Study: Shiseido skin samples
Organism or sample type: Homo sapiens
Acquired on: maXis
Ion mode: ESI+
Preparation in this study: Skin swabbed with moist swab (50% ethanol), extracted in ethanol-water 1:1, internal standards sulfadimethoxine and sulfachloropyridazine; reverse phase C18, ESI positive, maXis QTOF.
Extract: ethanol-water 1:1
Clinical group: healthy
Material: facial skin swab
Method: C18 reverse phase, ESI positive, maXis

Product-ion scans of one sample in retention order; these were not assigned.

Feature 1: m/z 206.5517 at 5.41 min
Mass, Height
105.0357, 1.00
107.0430, 0.23
160.9838, 0.28
163.1015, 0.36
197.0108, 0.31

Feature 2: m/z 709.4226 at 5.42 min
Mass, Height
103.0786, 0.82
104.0816, 0.33
117.0897, 1.00
124.0479, 0.39
129.0976, 0.30
133.0797, 0.31
147.0968, 0.32
158.1223, 0.28
161.1179, 0.73
171.1216, 0.31
177.1108, 0.42
191.1268, 0.62
208.1484, 0.34
223.1523, 0.53
236.1565, 0.38
265.1623, 0.29
278.8466, 0.41
299.0326, 0.33
317.2375, 0.31
392.1101, 0.43
394.8351, 0.42
409.1470, 0.27
421.1843, 0.38
479.2385, 0.29
487.3477, 0.31
506.7068, 0.35
520.7802, 0.36
533.7944, 0.36
582.6566, 0.37
656.7582, 0.40
665.7509, 0.29
683.4227, 0.30
689.0037, 0.30
690.4275, 0.43
698.8947, 0.33
707.3411, 0.44

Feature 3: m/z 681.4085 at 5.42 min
Mass, Height
103.0753, 0.55
104.0785, 0.21
117.0893, 0.57
131.1057, 0.18
133.0863, 0.30
147.0959, 0.23
162.1222, 0.14
165.1064, 0.15
177.1116, 0.14
189.1087, 0.26
191.1263, 0.13
230.9305, 0.15
238.1415, 0.17
250.1719, 0.15
275.8488, 0.16
283.1704, 0.15
345.1906, 0.18
367.2378, 0.19
372.7939, 0.19
373.2116, 0.17
414.2632, 0.15
421.2077, 0.18
425.2733, 0.14
452.2451, 0.17
465.3101, 0.14
468.0498, 0.14
539.7650, 0.17
587.3406, 0.17
615.4060, 0.17
678.9398, 1.00
679.4113, 0.17
679.4602, 0.65

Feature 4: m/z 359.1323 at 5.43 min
Mass, Height
136.9186, 0.12
138.9127, 0.06
172.9402, 0.14
190.9534, 0.34
208.9533, 0.04
209.1575, 0.04
225.1488, 0.04
228.1286, 0.06
253.0763, 0.05
254.1774, 0.05
263.8853, 0.05
305.1057, 0.15
305.1807, 0.09
307.0974, 0.08
319.0264, 0.05
323.1155, 0.24
332.9016, 0.11
340.2124, 0.05
341.0881, 0.09
341.1287, 1.00
341.2532, 0.15
341.3353, 0.04
341.3552, 0.05
342.1343, 0.19
343.1299, 0.10
348.2175, 0.05
353.8730, 0.06
357.3492, 0.06

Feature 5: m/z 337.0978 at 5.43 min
Mass, Height
150.0998, 0.90
292.9107, 0.41
301.1652, 0.86
307.0518, 0.52
322.8324, 0.33
326.1696, 1.00
335.2220, 0.79

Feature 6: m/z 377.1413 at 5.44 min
Mass, Height
85.0941, 0.04
136.9199, 0.08
154.9338, 0.09
172.9433, 0.06
190.9518, 0.11
208.9556, 0.04
221.9268, 0.08
226.8604, 0.05
241.1265, 0.04
250.8703, 0.05
269.1049, 0.03
273.1366, 0.04
288.9144, 0.04
293.0753, 0.05
305.1087, 0.12
312.1191, 0.04
312.1786, 0.04
323.1186, 0.07
324.1236, 0.07
329.8801, 0.06
341.1293, 1.00
342.1301, 0.17
343.1268, 0.05
349.0256, 0.03
359.1393, 0.50
360.8805, 0.04
361.1434, 0.10
371.6947, 0.05
375.1027, 0.05

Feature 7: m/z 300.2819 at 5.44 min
Mass, Height
252.2673, 0.17
282.2770, 1.00
283.2823, 0.15

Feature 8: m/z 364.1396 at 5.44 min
Mass, Height
86.1055, 0.18
113.1308, 0.12
129.0954, 0.17
131.9737, 0.17
136.9216, 0.23
154.9334, 0.37
156.9233, 0.26
172.9422, 0.26
190.9473, 0.18
192.8847, 0.12
196.9750, 0.18
236.9165, 0.14
255.1347, 0.12
264.9270, 0.22
272.8352, 0.16
280.8916, 0.10
289.9668, 0.15
308.8491, 0.12
323.1126, 0.12
324.8250, 0.16
341.1315, 1.00
342.1360, 0.14
343.1364, 0.14
344.1331, 0.09
344.9210, 0.05
359.1402, 0.32

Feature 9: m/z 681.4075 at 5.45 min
Mass, Height
103.0732, 0.48
113.0657, 0.27
117.0987, 0.38
118.0884, 0.29
133.0854, 0.64
147.1003, 0.39
158.0899, 0.35
175.1307, 0.30
177.1118, 1.00
177.1637, 0.27
191.1217, 0.41
193.1153, 0.37
203.1307, 0.30
233.0633, 0.32
242.1252, 0.43
243.1152, 0.27
253.1643, 0.31
265.1869, 0.30
317.1561, 0.26
327.2430, 0.30
334.1883, 0.32
351.8147, 0.40
365.8072, 0.28
387.2442, 0.38
399.3532, 0.38
421.2274, 0.29
449.2618, 0.29
484.9302, 0.29
577.3513, 0.28
599.9072, 0.27
625.7601, 0.29
636.3581, 0.31
642.3849, 0.29
669.4076, 0.41
678.9425, 0.68
679.4360, 1.00

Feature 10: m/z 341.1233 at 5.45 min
Mass, Height
99.1275, 0.04
131.0863, 0.05
136.9225, 0.10
139.1165, 0.04
147.0460, 0.05
151.0700, 0.04
154.9337, 0.10
156.9657, 0.05
172.9419, 0.12
190.9554, 0.12
193.1917, 0.03
195.1135, 0.04
208.9634, 0.08
208.9938, 0.03
246.9076, 0.03
261.1790, 0.04
268.2619, 0.27
269.2620, 0.08
272.9528, 0.04
305.1065, 0.03
316.8904, 0.06
323.1312, 0.07
339.0718, 0.02
339.1832, 0.03
339.2505, 0.10
341.1275, 1.00

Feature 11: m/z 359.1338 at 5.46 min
Mass, Height
85.0984, 0.06
134.9380, 0.06
136.9154, 0.06
154.9336, 0.06
172.1337, 0.07
172.9412, 0.17
178.1104, 0.06
190.9515, 0.16
207.0762, 0.06
208.9617, 0.22
210.9665, 0.06
225.0734, 0.06
227.2177, 0.08
241.1444, 0.09
243.1542, 0.08
251.1701, 0.06
257.1256, 0.07
261.1778, 0.06
271.9113, 0.10
305.1008, 0.11
312.1764, 0.09
323.1179, 0.19
325.1101, 0.07
338.8719, 0.05
338.9003, 0.05
341.1265, 1.00
341.3631, 0.05
341.4035, 0.05
342.1287, 0.05
342.2593, 0.05
343.1253, 0.07
343.1539, 0.06
344.1081, 0.05
344.8917, 0.07
347.7279, 0.03
353.1262, 0.06

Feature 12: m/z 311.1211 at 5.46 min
Mass, Height
142.9341, 0.09
175.0261, 0.09
176.1264, 0.09
205.1551, 0.09
207.1816, 0.08
227.0764, 0.22
243.7441, 0.02
264.9020, 0.13
268.1658, 0.15
274.9261, 0.12
283.1717, 0.09
292.8942, 0.09
309.1291, 0.08
311.1255, 1.00

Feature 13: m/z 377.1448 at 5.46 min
Mass, Height
154.0012, 0.20
190.9511, 0.27
191.1143, 0.18
197.1273, 0.10
208.9717, 0.13
226.8551, 0.10
244.1706, 0.16
246.9101, 0.12
257.2378, 0.09
260.9067, 0.22
267.1533, 0.10
272.8404, 0.11
272.8832, 0.20
277.1503, 0.15
311.1243, 0.18
323.1128, 0.17
323.8179, 0.03
325.1202, 0.11
331.9219, 0.12
332.9018, 0.20
333.1369, 0.10
341.1293, 1.00
341.3695, 0.13
342.1339, 0.49
343.1381, 0.14
344.8731, 0.13
352.8735, 0.06
359.1038, 0.14
359.1430, 0.79
359.1843, 0.19
360.1408, 0.20
361.1336, 0.29
372.7655, 0.06
375.1119, 0.24
375.1901, 0.17
377.1494, 0.69

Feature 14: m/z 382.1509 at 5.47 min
Mass, Height
180.1422, 0.20
190.9527, 0.24
203.0643, 0.27
208.9626, 0.39
214.9615, 0.35
231.9797, 0.24
261.1418, 0.14
287.8683, 0.26
300.1581, 0.10
308.8542, 0.25
312.1107, 0.07
324.1339, 0.15
333.9722, 0.05
341.1228, 1.00
341.2943, 0.21
344.3730, 0.28
345.8849, 0.38
359.1367, 0.75
359.2050, 0.17
363.1587, 0.18
363.2426, 0.32
367.8986, 0.31
377.1507, 0.54

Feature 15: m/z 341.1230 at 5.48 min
Mass, Height
81.0677, 0.14
136.9204, 0.18
139.0051, 0.14
140.9951, 0.13
154.9340, 0.08
172.9390, 0.17
190.9563, 0.40
192.8739, 0.09
193.0096, 0.16
208.9593, 0.12
211.2035, 0.10
225.1608, 0.07
228.8882, 0.03
254.1211, 0.06
261.1730, 0.10
268.2611, 1.00
271.9230, 0.14
272.8403, 0.11
272.9134, 0.10
279.1272, 0.10
292.9021, 0.15
300.9006, 0.17
305.1065, 0.15
321.8969, 0.18
322.8487, 0.09
323.1166, 0.25
323.3338, 0.07
339.2527, 0.13
341.1245, 0.44

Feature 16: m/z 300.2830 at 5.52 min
Mass, Height
86.0612, 0.52
93.0346, 0.44
104.0728, 0.44
149.0764, 0.33
154.9970, 0.46
194.1106, 0.34
232.9335, 0.09
252.2644, 0.28
266.9459, 0.31
269.8983, 0.31
280.2676, 0.56
281.9117, 0.65
282.2661, 0.36
282.9114, 0.38
283.1669, 1.00
298.2342, 0.35

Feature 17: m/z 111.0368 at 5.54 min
Mass, Height
79.0606, 0.40
87.0034, 0.88
88.0248, 1.00
89.0279, 0.30
91.0261, 0.38
97.0285, 0.30
99.0092, 0.39
105.0144, 0.34

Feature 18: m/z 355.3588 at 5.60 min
Mass, Height
180.9589, 0.17
255.8727, 0.08
260.9196, 0.21
264.0970, 0.21
264.1174, 0.17
265.0908, 0.13
265.1190, 0.08
272.8795, 0.15
282.2810, 1.00
283.2803, 0.38
284.2828, 0.16
291.8906, 0.13
299.0794, 0.14
299.1516, 0.13
303.1482, 0.20
303.1968, 0.14
306.1687, 0.16
312.6956, 0.17
318.1661, 0.24
330.9228, 0.07
331.7635, 0.12
335.1558, 0.19
341.8874, 0.05
346.1663, 0.11
350.9207, 0.11
353.1333, 0.12

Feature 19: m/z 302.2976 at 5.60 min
Mass, Height
217.9183, 0.85
224.8868, 0.17
251.9226, 1.00
259.1718, 0.64
263.8852, 0.99
263.9186, 0.87
265.9975, 0.14
272.9247, 0.40
278.9354, 0.72
281.9308, 0.53
282.2818, 0.37
284.3011, 0.92
285.2711, 0.75
286.8865, 0.84
299.0721, 0.48

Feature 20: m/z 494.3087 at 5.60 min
Mass, Height
81.0669, 0.25
98.1037, 0.21
103.0732, 1.00
117.0928, 0.28
131.0714, 0.25
133.0863, 0.24
135.0891, 0.26
145.1058, 0.33
147.1003, 0.46
149.1006, 0.27
161.1144, 0.62
165.0960, 0.33
175.1009, 0.20
180.0881, 0.31
205.1364, 0.32
213.1243, 0.40
237.1692, 0.23
297.2133, 0.23
312.0793, 0.30
323.2118, 0.21
330.1929, 0.23
335.1332, 0.22
340.2030, 0.22
351.7133, 0.30
354.8295, 0.28
381.2422, 0.21
398.8693, 0.29
407.2275, 0.25
407.8611, 0.27
420.2300, 0.23
439.2691, 0.30
474.8406, 0.29
492.3017, 0.22

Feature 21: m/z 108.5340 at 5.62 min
Mass, Height
87.0028, 0.25
89.5067, 0.31
90.8151, 0.08
98.0158, 0.17
98.5113, 1.00
99.3012, 0.06

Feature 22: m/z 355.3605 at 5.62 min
Mass, Height
206.9526, 0.04
233.8963, 0.08
238.1206, 0.11
254.9431, 0.03
258.9116, 0.06
265.0971, 0.08
272.8771, 0.08
282.2781, 1.00
282.9938, 0.06
283.2800, 0.50
284.2789, 0.04
286.3002, 0.05
288.9194, 0.10
290.9044, 0.09
296.3614, 0.04
300.9056, 0.03
312.2892, 0.07
317.2001, 0.06
318.0015, 0.05
336.8835, 0.11
338.9080, 0.09
353.2137, 0.09

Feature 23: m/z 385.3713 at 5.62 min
Mass, Height
113.0944, 0.07
181.0517, 0.04
183.0957, 0.15
193.1235, 0.14
225.0750, 0.09
243.0168, 0.10
257.0783, 0.06
263.0646, 0.09
265.0914, 0.06
266.1761, 0.05
268.2647, 0.07
270.1206, 0.08
285.1327, 0.08
294.2858, 0.10
296.1532, 0.09
310.3038, 0.04
312.2917, 1.00
313.2978, 0.08
314.3124, 0.09
315.2962, 0.07
315.9061, 0.09
316.8396, 0.09
327.8772, 0.04
349.1602, 0.06
351.1320, 0.04
375.0304, 0.09
382.9208, 0.08
383.3273, 0.04

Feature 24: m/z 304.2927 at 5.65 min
Mass, Height
91.0550, 0.77
212.1716, 0.10
212.2351, 1.00
213.2376, 0.14
266.2891, 0.14
280.9563, 0.10
285.1372, 0.11
285.1847, 0.10
285.2820, 0.07
288.0362, 0.13

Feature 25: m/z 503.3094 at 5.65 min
Mass, Height
103.0761, 1.00
118.0946, 0.28
133.1472, 0.35
147.0941, 0.29
179.1054, 0.28
199.1672, 0.32
200.1673, 0.28
205.1420, 0.27
249.1716, 0.28
253.2271, 0.23
288.9437, 0.31
299.9041, 0.27
304.3323, 0.29
315.8417, 0.26
321.8770, 0.23
341.2443, 0.22
368.8766, 0.32
398.8685, 0.43
399.3351, 0.27
425.5068, 0.28
439.8441, 0.42
441.2761, 0.26
447.0794, 0.24
448.2463, 0.23
451.8235, 0.29
458.1912, 0.26
465.7697, 0.37
466.7535, 0.32
484.0848, 0.27
485.5582, 0.23
492.1236, 0.37
497.2603, 0.35
500.3720, 0.24
501.2498, 0.36
501.2876, 0.68
501.7939, 0.35

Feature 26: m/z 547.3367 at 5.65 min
Mass, Height
103.0758, 0.06
109.1000, 0.05
123.0781, 0.08
133.0849, 0.07
145.0144, 0.07
155.1643, 0.07
174.9576, 0.11
177.0920, 0.08
196.0776, 0.08
199.1687, 0.06
238.8636, 0.05
270.0625, 0.06
282.1780, 0.06
327.3433, 0.08
328.9988, 0.07
343.2453, 0.05
359.8708, 0.14
413.9045, 0.06
421.8174, 0.07
429.2623, 0.06
439.0942, 0.08
446.8660, 0.05
460.8937, 0.07
481.2613, 0.04
482.8323, 0.11
487.3229, 0.04
495.2383, 0.04
496.3127, 0.05
497.8954, 0.05
511.1647, 0.06
511.2651, 0.07
527.0101, 0.05
527.3308, 0.05
535.2473, 0.08
545.3389, 0.05
547.3449, 1.00

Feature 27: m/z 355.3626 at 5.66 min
Mass, Height
95.0869, 0.11
231.1433, 0.03
234.8604, 0.08
253.2027, 0.14
263.2345, 0.08
264.8456, 0.08
282.2783, 1.00
282.3129, 0.11
283.2844, 0.14
284.2757, 0.07
296.8769, 0.16
322.3153, 0.08
331.2122, 0.06
336.3632, 0.10
337.2711, 0.09
338.8712, 0.12
340.3122, 0.06
348.8373, 0.07
355.3612, 0.82

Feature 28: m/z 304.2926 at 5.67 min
Mass, Height
91.0532, 0.98
92.0591, 0.08
122.1039, 0.08
138.0942, 0.07
211.2062, 0.04
212.2383, 1.00
213.2414, 0.24
213.9142, 0.06
214.2396, 0.04
224.0838, 0.07
294.8849, 0.07

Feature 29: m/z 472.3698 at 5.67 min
Mass, Height
89.0530, 0.06
89.0656, 0.07
135.0766, 0.06
175.0745, 0.06
177.1128, 0.09
196.1331, 0.05
202.9485, 0.05
221.9529, 0.09
250.1757, 0.09
261.1325, 0.10
263.0793, 0.08
280.0674, 0.08
280.1926, 0.04
285.1867, 0.06
303.1395, 0.14
311.1187, 0.04
314.2896, 0.06
314.8485, 0.05
323.8495, 0.10
331.1387, 0.05
333.8120, 0.07
349.8538, 0.08
384.8639, 0.05
387.2335, 0.04
389.2084, 0.05
398.2682, 0.05
406.3587, 0.07
410.8739, 0.06
436.7768, 0.05
441.2944, 0.07
461.2527, 0.06
463.8177, 0.06
464.7699, 0.08
464.8376, 0.06
470.3256, 0.09
472.3757, 1.00

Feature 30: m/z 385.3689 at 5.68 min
Mass, Height
95.0864, 0.39
115.0726, 0.22
139.0715, 0.28
258.8539, 0.21
261.2156, 0.22
268.2636, 0.35
294.2744, 0.54
294.9431, 0.15
305.8499, 0.23
312.2851, 1.00
319.1419, 0.34
325.0687, 0.27
351.1892, 0.24
366.8641, 0.29
367.3663, 0.25
368.1582, 0.15
373.3126, 0.17
374.2559, 0.23
376.0390, 0.04
383.2997, 0.07
